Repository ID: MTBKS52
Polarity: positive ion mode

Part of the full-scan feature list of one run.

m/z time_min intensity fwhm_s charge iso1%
648.604 17.13 6.6e1 9 - -
662.612 17.13 5.3e1 9 - -
594.557 17.16 9.1e1 32 - -
576.518 17.16 5.8e1 6 - -
684.156 17.16 5.6e1 6 - -
413.249 17.17 5.9e1 7 - -
420.306 17.17 5.1e1 7 - -
582.554 17.17 6.3e1 5 - -
634.589 17.18 7.4e1 12 1 59
646.584 17.18 6.7e1 11 - -
660.595 17.18 5.2e1 3 - -
552.517 17.19 7.1e1 27 - -
606.550 17.20 7.3e1 10 - -
624.597 17.20 5.4e1 10 - -
608.568 17.21 8.2e1 24 - -
578.530 17.21 7.5e1 11 - -
421.304 17.21 7.2e1 3 - -
632.575 17.21 6.3e1 9 - -
580.543 17.22 8.2e1 17 - -
576.509 17.23 6.0e1 5 1 55
650.618 17.23 5.5e1 3 - -
273.160 17.24 5.4e1 11 - -
538.500 17.25 6.4e1 22 - -
564.510 17.26 7.6e1 14 - -
592.550 17.28 7.5e1 5 - -
648.599 17.28 7.2e1 9 - -
604.540 17.28 7.4e1 19 - -
618.548 17.28 7.2e1 6 1 63
536.481 17.28 5.6e1 26 - -
650.611 17.28 5.4e1 21 1 67
644.558 17.29 5.7e1 12 - -
421.304 17.31 7.7e1 5 - -
621.394 17.32 4.5e2 16 1 37
566.528 17.32 7.7e1 25 - -
578.531 17.32 7.0e1 24 1 49
636.597 17.32 6.1e1 24 - -
606.559 17.33 8.5e1 5 - -
265.958 17.33 8.2e1 23 - -
622.584 17.33 7.8e1 12 - -
648.605 17.34 6.2e1 5 - -
226.949 17.34 9.9e1 22 - -
620.570 17.34 9.0e1 28 - -
566.521 17.35 7.1e1 6 - -
158.967 17.38 6.8e1 26 - -
590.525 17.38 6.4e1 9 - -
610.587 17.38 6.3e1 14 - -
582.551 17.38 6.0e1 3 - -
550.502 17.39 5.9e1 12 - -
265.955 17.40 7.9e1 2 - -
636.608 17.40 6.5e1 4 1 53
568.539 17.40 5.6e1 16 - -
592.545 17.41 8.4e1 10 - -
622.396 17.42 1.6e2 9 1 29
622.579 17.42 7.8e1 8 - -
646.585 17.42 5.7e1 7 - -
564.516 17.43 6.6e1 24 - -
797.459 17.44 2.6e3 3 1 48
753.363 17.44 9.0e1 5 - -
904.442 17.44 7.4e1 3 - -
821.478 17.45 3.6e2 5 1 47
792.503 17.45 3.2e2 3 1 58
771.408 17.45 2.5e2 3 - -
865.445 17.45 1.9e2 3 - -
731.384 17.45 1.7e2 3 - -
1022.569 17.45 7.6e1 9 1 38
618.550 17.45 6.6e1 8 - -
540.515 17.47 5.3e1 10 - -
596.572 17.48 7.6e1 10 - -
630.554 17.48 5.6e1 18 - -
624.595 17.49 5.5e1 5 - -
568.534 17.49 5.5e1 4 - -
634.583 17.50 8.2e1 22 - -
265.960 17.50 7.8e1 4 - -
610.586 17.50 6.5e1 4 - -
562.497 17.50 5.5e1 18 - -
594.557 17.51 8.2e1 7 1 54
646.573 17.52 5.7e1 13 - -
582.565 17.52 5.5e1 14 - -
608.570 17.53 8.3e1 12 - -
580.544 17.53 7.6e1 24 - -
662.618 17.54 5.2e1 14 - -
606.555 17.55 8.3e1 7 - -
566.533 17.55 7.0e1 14 - -
596.560 17.55 5.9e1 5 - -
636.599 17.56 7.0e1 5 - -
622.582 17.56 6.5e1 11 - -
648.596 17.56 6.4e1 14 - -
618.559 17.56 7.2e1 6 - -
648.604 17.58 5.7e1 4 - -
144.984 17.61 2.7e2 7 - -
467.077 17.61 1.6e2 3 - -
592.539 17.63 6.2e1 7 - -
606.561 17.63 5.8e1 6 - -
822.467 17.64 5.4e1 4 - -
741.832 17.67 6.9e1 4 - -
226.948 17.67 3.4e2 13 - -
430.893 17.67 2.7e2 12 - -
702.817 17.67 2.0e2 10 - -
498.874 17.67 1.4e2 11 - -
770.794 17.68 1.6e2 6 - -
362.914 17.68 1.4e2 9 - -
362.911 17.69 1.5e2 12 - -
1042.727 17.69 7.8e1 6 - -
809.800 17.69 5.7e1 9 - -
566.852 17.70 1.8e2 10 - -
634.834 17.70 1.7e2 11 - -
838.775 17.70 1.4e2 5 - -
906.761 17.70 1.1e2 8 - -
741.818 17.70 6.1e1 12 - -
945.757 17.70 5.4e1 6 - -
401.915 17.70 5.3e1 5 - -
906.753 17.71 1.1e2 6 - -
974.738 17.71 1.0e2 9 - -
469.898 17.71 7.9e1 8 - -
552.510 17.71 6.0e1 10 - -
608.579 17.71 6.0e1 5 - -
673.840 17.71 6.0e1 12 - -
802.734 17.71 5.4e1 9 - -
605.859 17.72 6.3e1 6 - -
1178.687 17.72 5.9e1 8 - -
596.575 17.72 6.2e1 6 - -
265.957 17.74 1.2e2 12 - -
622.594 17.74 6.5e1 3 - -
636.592 17.75 6.4e1 5 - -
608.572 17.75 6.3e1 5 - -
624.594 17.75 5.9e1 4 - -
660.598 17.75 5.5e1 3 - -
566.523 17.76 6.5e1 8 - -
618.553 17.76 5.6e1 9 - -
592.543 17.77 6.5e1 3 - -
636.603 17.77 5.6e1 7 - -
610.588 17.77 5.2e1 2 - -
594.560 17.78 6.3e1 4 - -
604.545 17.78 5.3e1 4 - -
634.591 17.78 6.4e1 4 - -
646.582 17.79 6.0e1 13 - -
146.983 17.80 1.4e2 8 - -
103.963 17.80 8.2e1 7 - -
490.787 17.81 9.5e2 2 - -
449.766 17.81 5.1e2 2 - -
453.765 17.81 3.0e2 3 - -
487.790 17.81 2.2e2 4 - -
494.787 17.81 2.1e2 2 - -
149.956 17.82 2.7e2 2 - -
151.954 17.82 1.8e2 2 - -
111.526 17.82 1.6e2 2 - -
300.888 17.82 1.2e2 4 - -
115.970 17.82 1.2e2 3 - -
304.882 17.82 9.2e1 3 - -
462.806 17.82 5.8e1 4 - -
182.967 17.83 3.3e2 3 - -
486.798 17.83 1.7e2 4 - -
223.986 17.83 1.5e2 5 - -
270.881 17.83 9.9e1 4 - -
301.883 17.83 8.5e1 4 - -
284.900 17.83 8.1e1 4 - -
313.893 17.83 6.2e1 3 - -
382.922 17.83 6.1e1 2 - -
303.875 17.83 1.2e2 3 - -
243.880 17.84 1.4e2 5 - -
274.855 17.84 8.7e1 5 - -
213.888 17.87 1.0e2 6 - -
341.795 17.87 6.9e1 4 - -
241.877 17.88 5.0e2 6 1 26
282.902 17.88 1.4e2 6 - -
239.886 17.88 7.9e1 4 - -
253.901 17.88 6.1e1 4 - -
172.959 17.89 1.0e2 3 - -
254.908 17.89 8.4e1 5 - -
313.807 17.89 6.0e1 5 - -
131.934 17.89 7.5e1 4 - -
171.996 17.92 6.9e1 12 - -
182.982 17.93 2.2e2 13 - -
169.982 17.93 5.5e1 11 - -
158.962 17.94 4.5e2 18 - -
154.989 17.94 2.0e2 6 - -
169.979 17.94 6.6e1 15 - -
156.973 17.94 5.8e1 11 - -
110.023 17.94 2.2e2 15 - -
128.956 17.94 2.0e2 16 1 10
139.979 17.94 7.2e1 5 - -
111.985 17.95 1.1e2 10 - -
114.971 17.95 7.4e1 22 - -
408.771 17.95 6.7e1 3 - -
287.881 17.96 7.4e1 7 - -
139.966 17.96 5.3e1 4 - -
130.970 17.98 2.7e2 20 - -
159.970 17.98 6.9e1 25 - -
112.963 17.98 5.6e1 12 - -
246.856 17.99 7.2e1 6 - -
147.972 18.00 6.5e1 11 - -
154.992 18.01 1.9e2 12 - -
258.880 18.01 1.3e2 16 - -
171.993 18.01 5.8e1 8 - -
234.945 18.02 7.5e1 14 - -
113.966 18.06 5.9e2 31 - -
193.921 18.06 7.8e1 17 - -
334.859 18.07 5.6e1 12 - -
287.884 18.10 7.3e1 9 - -
111.977 18.13 7.3e1 12 - -
